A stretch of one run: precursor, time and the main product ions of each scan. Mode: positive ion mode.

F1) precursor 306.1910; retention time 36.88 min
m/z          Int.
-------------------------
56.9790      3427
72.9910      5727
88.1040      10000
113.0290     8848
151.0170     3870
163.0560     3556
227.0391     5288
232.2150     3200
246.1490     4498
288.1960     4886

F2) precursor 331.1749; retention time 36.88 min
m/z          Int.
-------------------------
56.9950      928
71.0760      928
91.0700      1123
91.9970      842
98.9830      10000
108.0390     1262
228.9461     1416
270.7960     1132
271.1151     827
313.2070     1154

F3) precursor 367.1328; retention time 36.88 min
m/z          Int.
-------------------------
56.9431      773
58.9260      1403
74.0501      790
87.0450      818
95.0750      563
101.0900     10000
149.1190     536
197.0150     4500
198.0090     5991
350.4130     609

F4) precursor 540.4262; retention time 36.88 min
m/z          Int.
-------------------------
83.0490      718
89.0480      876
122.9841     1555
283.2621     1523
300.9550     995
302.7661     792
327.3270     783
340.3430     10000
440.3040     657
523.3940     696

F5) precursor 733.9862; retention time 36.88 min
m/z          Int.
-------------------------
184.1151     10000
184.8730     1144
466.8081     978
510.4881     1930
510.8500     1451
514.7941     1653
526.9401     1036
542.7860     2220
605.8960     1019
655.9651     1624

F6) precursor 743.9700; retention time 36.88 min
m/z          Int.
-------------------------
184.0060     2740
427.8250     2524
454.9020     4026
469.7350     4645
496.6960     3196
497.0851     2575
511.8231     7974
538.7740     4026
539.1990     3837
620.9800     10000

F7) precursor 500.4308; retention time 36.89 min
m/z          Int.
-------------------------
59.0031      423
74.0590      10000
88.0400      230
117.1540     337
185.0450     269
203.0500     1202
285.2140     311
358.8831     387
429.5121     412
444.2000     479

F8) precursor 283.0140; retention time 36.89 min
m/z          Int.
-------------------------
54.8991      1017
88.0971      3521
142.0031     10000

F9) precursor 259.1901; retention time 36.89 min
m/z          Int.
-------------------------
55.0211      4428
56.9380      3951
81.0970      4071
99.0701      3962
110.9750     5871
123.0730     10000
149.1590     2927
175.0961     4104
216.9671     6256
241.1200     3588

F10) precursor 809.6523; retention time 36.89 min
m/z          Int.
-------------------------
86.0170      648
146.9270     658
184.0381     10000
185.0141     1393
604.6431     482
625.5861     208
626.5760     2209
750.5720     1620
809.6490     1383

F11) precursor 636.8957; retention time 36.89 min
m/z          Int.
-------------------------
264.1810     5190
401.6860     6587
429.0640     6118
429.6700     5415
471.9081     8149
514.0660     10000
528.8260     7368
539.9031     5229
602.4460     6479
619.6981     8071

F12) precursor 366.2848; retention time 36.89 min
m/z          Int.
-------------------------
58.9080      10000
69.0070      3233
88.1241      4377
95.0840      3471
97.0860      3686
110.9850     2934
123.0581     2835
125.0370     3057
142.0700     3160
157.0270     5655

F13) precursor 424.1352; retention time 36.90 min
m/z          Int.
-------------------------
56.9781      489
89.0410      463
99.0340      10000
101.0180     532
352.2360     387
353.8110     1296
381.7910     379
403.2070     265
406.0851     462
407.4011     291

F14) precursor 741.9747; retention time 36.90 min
m/z          Int.
-------------------------
184.1060     10000
466.5551     3230
467.1210     2223
467.4701     2559
493.8590     2212
508.6990     4221
535.8641     6260
551.3651     2769
617.8260     5093
618.2240     2139

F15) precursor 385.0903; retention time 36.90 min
m/z          Int.
-------------------------
73.0080      1083
99.0910      1284
149.0150     1270
221.0760     2710
225.0670     6782
226.9620     1287
239.0670     2898
295.0790     1156
299.0580     1483
356.7170     10000

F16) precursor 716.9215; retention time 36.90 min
m/z          Int.
-------------------------
357.7490     3604
385.7740     5552
426.9370     3162
427.8540     7939
469.7880     8052
511.8481     10000
543.7730     4763
579.9091     8511
606.9221     5864
716.9241     3281

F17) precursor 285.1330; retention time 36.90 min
m/z          Int.
-------------------------
57.0610      10000
88.0090      3772
95.1121      4296
99.0021      6213
142.1050     4219
143.0891     5853
144.0030     4144
243.0270     3432
267.1250     5173
268.8950     8354

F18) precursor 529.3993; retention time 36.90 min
m/z          Int.
-------------------------
59.9940      221
102.1190     1744
103.0950     319
104.1401     6538
184.1040     10000
257.9510     204
511.3971     2047
529.4020     5977

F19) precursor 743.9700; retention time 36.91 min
m/z          Int.
-------------------------
184.0381     10000
455.7140     1558
469.8000     1107
470.5140     1407
497.8360     2137
512.7500     3298
538.8550     1122
539.8530     3608
540.3181     1758
621.8151     5024

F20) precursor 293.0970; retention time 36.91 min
m/z          Int.
-------------------------
56.9180      709
58.9900      856
101.0580     5176
109.0740     580
122.9230     10000
148.9400     2482
197.1021     1582
219.0390     583
237.2250     709
275.2541     657

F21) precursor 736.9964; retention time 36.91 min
m/z          Int.
-------------------------
183.8871     3542
384.7260     2654
413.7050     2866
426.8790     3806
468.7280     5586
510.8190     10000
525.9180     2834
616.8781     3230
619.9900     4468
658.9901     9482

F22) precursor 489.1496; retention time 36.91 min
m/z          Int.
-------------------------
105.0120     10000
119.0460     1723
123.0321     7275
328.2840     1749
377.3320     2420
393.1770     1699
400.9640     1987
411.0180     6890
418.9880     3388
433.2230     2259

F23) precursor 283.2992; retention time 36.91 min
m/z          Int.
-------------------------
54.9930      1133
57.0021      373
83.0770      221
88.0780      3953
142.1290     10000

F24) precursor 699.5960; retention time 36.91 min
m/z          Int.
-------------------------
71.0591      3059
73.0710      3328
105.0321     8984
148.9671     5054
221.0151     5288
225.0410     6748
239.1861     10000
240.0050     3677
298.8970     3208
300.0150     4211

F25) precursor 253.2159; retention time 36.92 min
m/z          Int.
-------------------------
56.9491      8215
81.0120      5699
82.9940      3081
95.0120      5033
96.9611      4866
99.0060      10000
109.0751     3197
123.0780     4370
141.0710     7459
196.9541     4756

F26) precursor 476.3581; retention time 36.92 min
m/z          Int.
-------------------------
148.9910     5737
166.9601     3953
221.0391     8457
225.0020     7617
239.0831     10000
281.0131     1499
295.1060     7461
298.9680     9902
369.1460     7837
381.3621     2664

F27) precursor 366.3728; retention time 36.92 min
m/z          Int.
-------------------------
56.9130      10000
58.9290      4825
81.0890      2111
83.0030      2621
101.1111     5159
109.0870     2653
115.1160     4308
156.9770     2589
348.2841     2578
349.1171     2812

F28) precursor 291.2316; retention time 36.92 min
m/z          Int.
-------------------------
56.9510      5737
59.0451      2385
105.1230     3275
109.0690     1969
120.9700     10000
123.0340     3005
197.1630     3429
231.1140     1851
249.1290     1851
273.2360     3091

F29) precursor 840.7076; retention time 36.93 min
m/z          Int.
-------------------------
81.0820      1214
109.1360     1566
184.0730     10000
185.1590     1333
257.0790     1207
519.5240     2927
543.4180     1490
545.4360     1245
569.4440     1204
573.5560     1182

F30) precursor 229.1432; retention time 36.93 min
m/z          Int.
-------------------------
54.9400      2018
68.9980      2710
83.1190      1034
88.0271      1730
94.9881      1269
100.1210     10000
108.0601     2254
109.0860     938
114.0250     1282
151.0090     1573

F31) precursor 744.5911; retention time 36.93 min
m/z          Int.
-------------------------
183.9700     10000
185.1040     1022
456.7480     376
498.8081     340
513.7520     376
541.0110     623
604.5441     703
621.4630     1858
621.9341     409
623.0010     545

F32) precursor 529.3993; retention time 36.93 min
m/z          Int.
-------------------------
85.9710      577
102.1260     2349
104.1400     7349
105.0300     1099
184.0311     10000
184.9310     2180
347.3210     657
369.1691     2222
474.2371     652
512.5810     1780

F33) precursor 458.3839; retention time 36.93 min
m/z          Int.
-------------------------
71.0280      1432
87.9340      1426
109.0641     1321
127.1031     10000
152.8580     1166
181.1060     3223
199.0861     2698
203.0251     3489
308.3330     4360
458.3850     3149

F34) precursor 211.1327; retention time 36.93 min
m/z          Int.
-------------------------
57.0411      6599
81.0170      5445
82.9280      3760
95.0020      8922
105.0570     10000
109.1380     6609
123.1050     3985
151.0020     3783
155.0640     5486
169.0720     3902

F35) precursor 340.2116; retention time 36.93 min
m/z          Int.
-------------------------
56.8961      10000
83.0331      3945
95.0230      3591
100.1000     7684
164.9990     3770
210.1050     3638
213.1331     6849
221.1501     4714
249.1510     4573
322.2500     3493

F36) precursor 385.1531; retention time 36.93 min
m/z          Int.
-------------------------
91.0801      3938
167.1180     2878
221.1350     3262
223.0580     4590
224.8940     3352
225.9450     4207
227.0090     10000
240.9850     4944
300.9490     3257
358.7230     6235

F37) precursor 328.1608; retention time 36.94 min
m/z          Int.
-------------------------
56.9921      710
81.0570      433
91.0990      473
98.9531      1820
99.9620      424
152.9590     447
221.1241     6333
225.0741     2681
234.0890     892
239.0240     10000

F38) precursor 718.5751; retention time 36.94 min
m/z          Int.
-------------------------
184.0150     10000
428.9350     680
429.9411     1077
513.9120     1122
517.7401     656
524.7211     1055
545.8771     706
577.4980     1377
581.7990     660
659.0270     770

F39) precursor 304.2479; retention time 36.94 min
m/z          Int.
-------------------------
54.9610      1033
68.9810      3914
71.0061      561
80.9481      870
83.0770      802
99.0681      2290
111.0580     10000
112.9600     1482
215.1260     1081
304.2470     2308

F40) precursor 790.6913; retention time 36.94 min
m/z          Int.
-------------------------
86.0500      438
184.0760     10000
185.0271     1677
186.0911     1102
491.5610     347
519.4450     2153
547.4730     1455
607.4921     238
649.5750     269
731.4990     666

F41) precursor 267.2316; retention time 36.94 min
m/z          Int.
-------------------------
56.8921      10000
69.0461      2654
80.9810      1937
95.0890      2325
109.1250     2299
123.0820     2124
149.1360     1747
165.1371     2115
224.9730     1819
248.9910     1798

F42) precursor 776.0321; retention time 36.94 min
m/z          Int.
-------------------------
384.7080     4856
426.7710     5308
468.8730     5762
483.8701     2993
510.9431     10000
514.8670     6196
542.9271     5889
578.9450     5942
605.9890     4731
716.0100     4678

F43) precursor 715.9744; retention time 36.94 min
m/z          Int.
-------------------------
356.8101     3206
384.6941     9019
426.9531     4092
441.7520     3152
468.9141     5835
483.8481     2949
510.9470     10000
542.9891     3518
578.9520     5312
605.9590     4692

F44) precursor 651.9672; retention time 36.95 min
m/z          Int.
-------------------------
264.2161     2822
265.3300     2688
383.6990     2803
425.7520     4392
440.8260     2400
467.8810     5029
509.8841     6187
524.9880     4697
551.9880     10000
583.9390     2517

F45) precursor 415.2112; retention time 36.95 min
m/z          Int.
-------------------------
71.0000      471
73.0040      393
73.9771      559
91.0170      687
102.0920     297
119.1460     10000
120.0950     5952
151.1050     423
202.1271     406
346.0080     581

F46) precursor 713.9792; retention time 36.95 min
m/z          Int.
-------------------------
382.7820     6963
424.7400     3560
439.7700     3103
440.3871     4946
467.0100     2998
508.9190     10000
512.8660     2559
540.9890     3108
576.9290     4971
604.0450     3345

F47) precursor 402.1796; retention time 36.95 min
m/z          Int.
-------------------------
99.0601      7529
221.1351     2751
222.9720     7183
225.0140     5435
225.9890     4045
227.0561     10000
240.0980     3848
241.0841     4932
297.0630     4155
300.9951     3723

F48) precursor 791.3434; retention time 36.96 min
m/z          Int.
-------------------------
86.1010      417
95.1280      316
184.0600     10000
264.3291     547
314.2061     758
315.3840     3074
651.4310     329
733.6350     624
774.8070     314
775.3580     1193

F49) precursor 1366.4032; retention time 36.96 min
m/z          Int.
-------------------------
285.0120     2006
299.0700     2529
300.1481     1941
355.1720     10000
355.9550     1599
358.9090     2267
359.2130     6123
360.1920     3403
371.0920     2316
429.0771     1604

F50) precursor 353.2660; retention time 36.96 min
m/z          Int.
-------------------------
57.0140      3528
69.0220      4717
71.0680      3143
83.0480      3059
85.0201      3843
95.0510      2858
99.0810      10000
100.0640     6958
111.1380     2436
123.0480     4038

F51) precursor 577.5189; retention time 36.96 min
m/z          Int.
-------------------------
66.9620      3408
69.0180      4068
71.0560      3289
80.9461      7383
83.0540      4866
95.1161      10000
97.0780      5388
123.1100     3525
135.0470     3811
265.2420     5899

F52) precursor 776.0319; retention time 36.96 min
m/z          Int.
-------------------------
386.7810     3733
428.8500     5322
470.8430     4160
485.9220     3713
512.8940     10000
516.8870     5024
544.8850     5469
580.9430     5059
608.0690     5112
718.0010     6167

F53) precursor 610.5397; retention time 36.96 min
m/z          Int.
-------------------------
149.0450     1649
221.2020     1010
284.9830     2714
299.0551     3030
311.2270     1426
313.3220     3203
337.1411     2645
339.2241     1952
355.0930     10000
575.4910     6345

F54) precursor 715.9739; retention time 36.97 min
m/z          Int.
-------------------------
357.7040     3567
385.7560     5234
400.7851     3289
427.8200     6680
468.9861     3162
469.8871     5752
511.9650     10000
515.8730     3242
579.7750     3118
607.1270     4436

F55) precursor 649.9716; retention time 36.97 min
m/z          Int.
-------------------------
264.2410     2847
353.7990     2646
423.8970     5483
438.9590     2625
466.0020     4199
480.6550     3188
507.9101     6973
522.9150     4158
549.9530     10000
581.9930     3582

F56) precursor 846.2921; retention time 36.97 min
m/z          Int.
-------------------------
149.1201     2771
167.0161     2803
184.0791     4800
220.9920     8735
225.1310     6167
239.0491     10000
286.2141     4275
295.1800     5771
299.2170     2756
369.1130     2073

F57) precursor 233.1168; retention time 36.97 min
m/z          Int.
-------------------------
56.9581      3430
94.9230      1436
105.0551     2075
149.1141     1730
163.0310     1456
177.0190     2993
177.8890     2150
191.0891     2131
215.0821     1451
233.1170     10000

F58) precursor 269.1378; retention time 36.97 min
m/z          Int.
-------------------------
54.9250      4268
55.9070      1545
57.0111      6221
69.0820      1584
71.0771      3625
85.0971      1399
99.0370      10000
100.0500     5654
158.1050     2405
252.2020     1753

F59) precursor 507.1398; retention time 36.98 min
m/z          Int.
-------------------------
70.9931      554
80.9881      715
104.0090     1678
123.0031     10000
123.9330     2150
224.8110     584
353.7831     2742
381.7690     3936
411.8910     1060
412.3021     773

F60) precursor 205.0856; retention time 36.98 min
m/z          Int.
-------------------------
56.9820      5874
88.0630      9800
108.0690     9043
123.9930     7705
148.9961     6133
150.1860     9429
160.0651     6680
177.7980     6216
178.1520     10000
188.1651     9731

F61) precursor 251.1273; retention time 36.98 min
m/z          Int.
-------------------------
56.9371      1500
59.0410      10000
94.9960      1281
98.9750      2125
120.1100     1171
148.9910     2467
153.0070     845
163.0901     518
191.1260     610
233.0461     939

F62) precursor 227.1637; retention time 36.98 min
m/z          Int.
-------------------------
55.0340      10000
56.9131      449
69.0160      580
72.9891      1738
83.0530      5122
95.0520      469
100.0780     813
121.0470     443
123.0950     407
209.0400     621

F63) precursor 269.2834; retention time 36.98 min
m/z          Int.
-------------------------
54.9481      2966
57.0051      1554
68.9870      1146
81.0301      770
95.0170      763
97.1111      907
99.0620      10000
109.0640     984
125.1560     760
209.0820     547

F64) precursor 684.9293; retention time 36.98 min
m/z          Int.
-------------------------
238.9810     3406
300.0100     4026
355.1480     2852
356.0121     2825
358.9271     10000
359.9810     6528
429.9270     6758
430.2700     5967
518.8940     6860
552.9070     3679

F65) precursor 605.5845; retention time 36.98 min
m/z          Int.
-------------------------
81.0730      987
97.0590      976
109.0110     702
264.2470     975
265.2040     1122
299.2361     10000
345.9861     936
346.3541     9980
570.5480     8223
605.5811     5215

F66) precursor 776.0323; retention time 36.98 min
m/z          Int.
-------------------------
271.0960     8281
387.8430     5566
429.7710     5254
471.8791     10000
513.6860     4514
517.7051     4419
529.8320     7529
581.9490     5981
594.9330     5176
719.2291     5078

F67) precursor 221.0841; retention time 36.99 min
m/z          Int.
-------------------------
54.9161      368
56.9540      644
72.9901      1744
75.0550      758
91.0880      2040
93.0360      894
135.0240     378
148.9830     10000
177.0740     544
209.1470     563

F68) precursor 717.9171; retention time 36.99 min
m/z          Int.
-------------------------
184.0430     8296
386.7400     7295
427.7290     3298
428.7970     7725
470.8650     9375
512.8370     10000
565.8931     2849
580.9211     6260
594.0790     2610
607.9930     4341

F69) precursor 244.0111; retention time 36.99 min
m/z          Int.
-------------------------
68.9890      6138
83.0510      1131
97.0590      964
99.0060      683
100.9730     624
111.0051     1004
115.0480     10000
141.0750     651
161.9480     2255
218.0150     2003

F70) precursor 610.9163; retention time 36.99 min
m/z          Int.
-------------------------
238.9620     1561
285.1900     2070
298.9650     1926
300.1130     1569
355.0580     8394
356.1220     10000
385.0010     1534
441.8351     1570
468.9300     1530
510.8910     3188

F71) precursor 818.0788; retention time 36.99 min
m/z          Int.
-------------------------
87.0580      645
184.1150     10000
185.1251     1300
384.8960     1080
426.8780     691
441.8331     959
483.8051     841
532.3670     666
538.0130     648
552.9800     1541

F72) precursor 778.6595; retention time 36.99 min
m/z          Int.
-------------------------
142.0881     3840
146.9000     3994
184.0181     10000
239.0741     4373
271.0291     8003
491.3061     3911
514.0231     5366
545.9420     4548
595.4941     6958
654.6110     4504

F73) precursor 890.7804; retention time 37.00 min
m/z          Int.
-------------------------
95.0141      1969
135.1401     1813
261.9621     1635
278.9420     1628
313.3281     1707
577.4070     4529
591.5391     10000
603.5080     6777
622.5521     4993
805.5850     3071

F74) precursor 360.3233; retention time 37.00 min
m/z          Int.
-------------------------
81.0760      2776
95.0550      2864
123.1110     2418
128.9970     10000
149.0931     2952
162.9041     3960
164.0190     3464
185.0490     3503
319.1311     2820
343.1850     3958

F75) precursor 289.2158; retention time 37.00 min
m/z          Int.
-------------------------
56.9810      2153
71.0641      1718
81.0830      1654
85.0540      2220
95.0270      1999
99.0721      10000
120.9801     4089
175.0590     1780
228.8120     2152
271.2490     3784

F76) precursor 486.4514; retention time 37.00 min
m/z          Int.
-------------------------
59.9250      10000
102.1180     1152
307.1580     547
330.1571     543
358.7870     1649
400.2670     534
401.8100     541
415.2420     580
430.3091     1112
468.3111     887

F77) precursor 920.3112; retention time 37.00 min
m/z          Int.
-------------------------
149.0150     3047
166.9940     5635
221.1550     8740
225.0311     6138
239.0290     10000
294.8320     3318
299.0161     6040
652.8461     3113
776.8041     3628
835.6940     3762

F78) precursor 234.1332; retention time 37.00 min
m/z          Int.
-------------------------
57.0070      1077
83.0080      1584
89.0721      1412
100.9290     1071
110.9660     5640
129.0160     1194
146.9110     1351
155.0571     7314
173.0830     10000
217.0901     9897

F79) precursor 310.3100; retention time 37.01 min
m/z          Int.
-------------------------
56.9780      4526
58.9740      6494
68.9850      3713
81.0120      1411
82.9590      2507
95.0071      1478
97.1140      3521
101.0500     10000
122.9950     1846
149.0351     1526

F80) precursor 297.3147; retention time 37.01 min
m/z          Int.
-------------------------
54.9320      4788
57.0260      6372
69.0410      3679
70.9810      2781
73.0470      2253
81.0520      3474
83.0611      2452
90.9961      2186
225.0650     4285
227.0360     10000

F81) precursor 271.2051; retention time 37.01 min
m/z          Int.
-------------------------
56.9550      6130
68.9570      5075
88.0881      4682
97.1141      5311
99.0130      4870
109.1251     5806
142.0431     10000
147.0901     9126
229.0851     7370
253.2170     4532

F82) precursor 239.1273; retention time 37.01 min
m/z          Int.
-------------------------
56.9910      5487
69.0080      2145
73.0070      3237
80.9731      2326
89.0170      3789
91.0380      6604
95.0370      2992
104.9770     4437
109.0570     1939
221.0661     10000

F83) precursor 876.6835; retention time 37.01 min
m/z          Int.
-------------------------
86.0800      1063
102.1211     450
124.9631     420
183.9720     10000
305.8921     1071
313.3611     744
577.5540     1755
603.4691     1209
749.5251     459
876.6830     1074

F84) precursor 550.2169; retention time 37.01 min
m/z          Int.
-------------------------
221.0500     737
223.0121     687
240.9991     780
356.7510     3652
384.7701     10000
426.7590     5811
468.7470     2651
469.1170     1398
497.2531     619
510.8061     1533

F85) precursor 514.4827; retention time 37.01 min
m/z          Int.
-------------------------
100.0991     3176
134.9961     1428
356.6891     6689
357.1060     1277
384.1920     1539
384.7590     10000
398.9440     1268
427.0970     1833
430.5091     1316
514.4780     4819

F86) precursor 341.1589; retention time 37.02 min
m/z          Int.
-------------------------
54.9260      1797
56.9761      1410
71.0440      1283
72.9920      6890
85.0700      897
91.0201      7222
95.0911      751
99.0120      10000
229.2430     620
324.9670     2686

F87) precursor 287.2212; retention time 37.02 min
m/z          Int.
-------------------------
54.9910      2052
57.0150      2273
69.0281      6148
95.0720      1986
99.0130      10000
123.0370     2583
135.0341     1802
227.1460     2128
268.9691     2661
269.3201     1791

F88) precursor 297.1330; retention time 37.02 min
m/z          Int.
-------------------------
54.9511      5532
56.9780      4104
68.9330      2086
73.0100      2620
80.9840      3127
91.0680      3325
225.0690     5527
226.1590     2489
227.0461     10000
281.1290     2191

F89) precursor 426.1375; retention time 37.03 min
m/z          Int.
-------------------------
85.0320      573
100.9920     1522
228.9630     10000
246.8860     452
271.0110     6040
289.0570     1399
348.9771     2151
355.9140     3596
369.6981     577
383.7930     1996

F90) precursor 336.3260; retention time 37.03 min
m/z          Int.
-------------------------
69.0230      7927
80.9661      7211
83.0340      6629
94.9920      9154
123.0510     10000
148.9850     8931
150.8970     7399
294.2831     8015
318.0930     6447
319.2360     7686

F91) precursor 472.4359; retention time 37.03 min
m/z          Int.
-------------------------
88.1251      3330
102.0950     8594
180.9840     1903
231.2750     10000
356.8510     7202
358.7440     2170
373.4531     1932
374.8771     1978
384.6500     5913
401.3020     2052

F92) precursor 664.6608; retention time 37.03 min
m/z          Int.
-------------------------
440.2101     1769
495.2430     3950
496.2931     10000
498.8091     1696
513.9191     2006
540.8480     2966
551.3571     2488
552.4141     8047
608.4490     5205
622.9941     2396

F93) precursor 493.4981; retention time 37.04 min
m/z          Int.
-------------------------
56.9561      8381
71.0770      7323
81.1020      10000
95.0881      9253
97.0960      8397
102.1030     8965
121.0620     6755
135.0971     6035
149.0330     7339
475.0561     5436

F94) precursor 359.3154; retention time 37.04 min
m/z          Int.
-------------------------
56.9630      901
81.0030      826
91.0021      530
95.1311      768
99.0210      10000
100.0420     3503
177.0271     539
226.1341     557
270.0240     955
341.2621     1176

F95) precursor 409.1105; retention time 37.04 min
m/z          Int.
-------------------------
85.0720      1536
97.0870      1711
100.9631     1177
123.0790     1661
124.9700     1550
228.9460     10000
271.0540     7746
349.2240     2829
350.2521     1362
391.3040     1644

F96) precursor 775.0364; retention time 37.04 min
m/z          Int.
-------------------------
184.1001     1088
314.3070     4753
315.3600     10000
383.7530     929
425.8800     1172
467.8850     1259
509.9110     1904
541.9530     1680
605.0651     901
715.1160     878

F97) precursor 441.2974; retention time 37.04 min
m/z          Int.
-------------------------
56.9280      1038
99.1300      10000
109.0201     804
153.0311     762
159.0390     1386
181.0640     1107
329.1670     769
341.1810     839
351.9920     2653
381.2371     2079

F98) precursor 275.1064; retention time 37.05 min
m/z          Int.
-------------------------
81.0850      1062
94.9960      1171
105.0420     10000
108.9800     2353
111.1230     1202
123.0610     3040
165.1090     1279
197.0550     4870
201.1600     1581
257.1850     4585

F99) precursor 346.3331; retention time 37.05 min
m/z          Int.
-------------------------
56.9850      3847
69.0871      4046
70.9570      3958
81.0230      3898
87.0730      4065
95.0410      10000
97.1220      5674
99.0891      5280
121.1630     7547
135.0571     5183

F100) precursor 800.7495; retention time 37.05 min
m/z          Int.
-------------------------
86.0570      499
125.0221     204
184.0280     10000
185.1120     925
264.2361     4131
502.5000     1013
577.5690     420
782.7600     383

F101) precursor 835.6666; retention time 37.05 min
m/z          Int.
-------------------------
86.0470      1007
125.0020     212
146.9570     509
184.1351     10000
185.0441     1516
575.5120     246
604.5441     201
652.6801     5127
776.6110     3208

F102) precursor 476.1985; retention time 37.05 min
m/z          Int.
-------------------------
87.9841      2499
142.1140     10000
149.0230     2488
202.0670     2666
223.0780     4189
226.9810     3933
240.1200     4304
298.1771     3086
301.9840     3433
372.1341     5391

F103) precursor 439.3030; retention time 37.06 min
m/z          Int.
-------------------------
56.9540      937
71.0020      250
81.0150      297
85.0850      346
95.0871      414
102.0831     1186
127.1181     253
327.0781     10000
379.3451     1459
383.1750     9269

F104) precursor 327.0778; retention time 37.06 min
m/z          Int.
-------------------------
56.9060      1298
72.9401      603
91.0880      679
98.9801      1985
153.9380     569
221.0571     9272
225.0310     3855
234.0330     664
238.2740     649
239.0320     10000

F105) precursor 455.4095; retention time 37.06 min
m/z          Int.
-------------------------
71.0280      1716
95.0980      862
110.9730     1057
149.0360     1835
213.1421     904
230.8810     921
231.1891     10000
355.7491     898
357.7370     3110
385.6500     1512

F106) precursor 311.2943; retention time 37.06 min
m/z          Int.
-------------------------
57.0031      1348
69.0650      807
73.0191      2046
83.0850      1053
91.0411      2164
96.9970      589
221.0611     7910
225.0710     4331
226.9890     917
239.0771     10000

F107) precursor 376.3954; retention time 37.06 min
m/z          Int.
-------------------------
81.0590      2907
85.0611      2587
95.0991      4497
109.1220     2960
123.0930     1930
146.9830     2423
149.0540     3205
161.1251     3312
341.1980     10000
359.0161     2456

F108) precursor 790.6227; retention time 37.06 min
m/z          Int.
-------------------------
81.0490      975
95.0710      1248
184.1290     10000
185.0300     2108
186.0460     976
491.4400     1680
493.4760     5522
519.4610     4753
573.4730     4216
601.5100     1317

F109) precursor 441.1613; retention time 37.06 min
m/z          Int.
-------------------------
81.0430      638
99.0550      10000
135.0480     625
152.9480     762
159.0170     1267
265.1681     691
352.0291     3764
356.7440     2270
381.3330     1355
385.1640     764

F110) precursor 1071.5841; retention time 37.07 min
m/z          Int.
-------------------------
286.2480     10000
314.3191     8999
440.9120     3860
441.3170     2039
490.9260     4951
491.3160     2013
508.8100     2683
509.2390     2781
758.2630     1277
786.1711     1177

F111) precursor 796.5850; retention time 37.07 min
m/z          Int.
-------------------------
86.0620      507
183.8310     1078
184.1360     10000
185.0331     606
737.5870     310

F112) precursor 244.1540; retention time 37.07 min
m/z          Int.
-------------------------
54.9221      10000
56.9691      856
73.0170      2345
112.0920     694
132.0701     732
159.9350     3577
188.0380     1355
198.2001     709
216.0720     912
226.1241     988

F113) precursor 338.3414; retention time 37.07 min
m/z          Int.
-------------------------
56.9850      9985
69.0440      3887
83.0880      5200
100.1000     10000
165.0160     3755
182.1060     4421
210.1550     8970
227.0731     5454
249.1930     4182
284.1781     3853

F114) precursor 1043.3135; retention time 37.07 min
m/z          Int.
-------------------------
384.7500     4758
399.7800     3513
426.9340     9219
468.8611     5430
510.8940     4563
518.7711     2183
525.8000     5884
551.8870     2983
553.0360     10000
584.8870     2014

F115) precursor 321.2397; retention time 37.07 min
m/z          Int.
-------------------------
57.0241      5422
69.0220      6247
81.0250      7200
83.0500      6463
95.0620      5587
97.0610      5402
99.0160      10000
109.1180     8589
121.0260     3911
123.1190     3659

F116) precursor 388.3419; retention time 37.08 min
m/z          Int.
-------------------------
57.0150      1274
71.0040      2039
101.0450     1924
111.0331     5874
129.0730     10000
147.0090     3970
226.9491     926
228.0530     692
240.9950     652
354.9840     1431

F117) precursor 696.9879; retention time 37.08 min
m/z          Int.
-------------------------
149.0960     3799
167.0251     3806
221.1750     4995
225.0090     8140
239.0370     10000
239.9870     4956
295.1920     5693
299.1330     4092
299.9910     3689
635.0051     3826

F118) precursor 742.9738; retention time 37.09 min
m/z          Int.
-------------------------
184.0891     7041
411.7501     4529
426.6650     2412
453.9350     3057
495.8640     4072
510.7930     7715
537.0081     1757
537.8621     10000
619.9300     7710
742.9800     5005

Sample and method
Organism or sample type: Homo sapiens
MS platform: Orbitrap Eclipse
Material: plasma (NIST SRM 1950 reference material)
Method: MS/MS in quadrupole linear ion trap
Dataset: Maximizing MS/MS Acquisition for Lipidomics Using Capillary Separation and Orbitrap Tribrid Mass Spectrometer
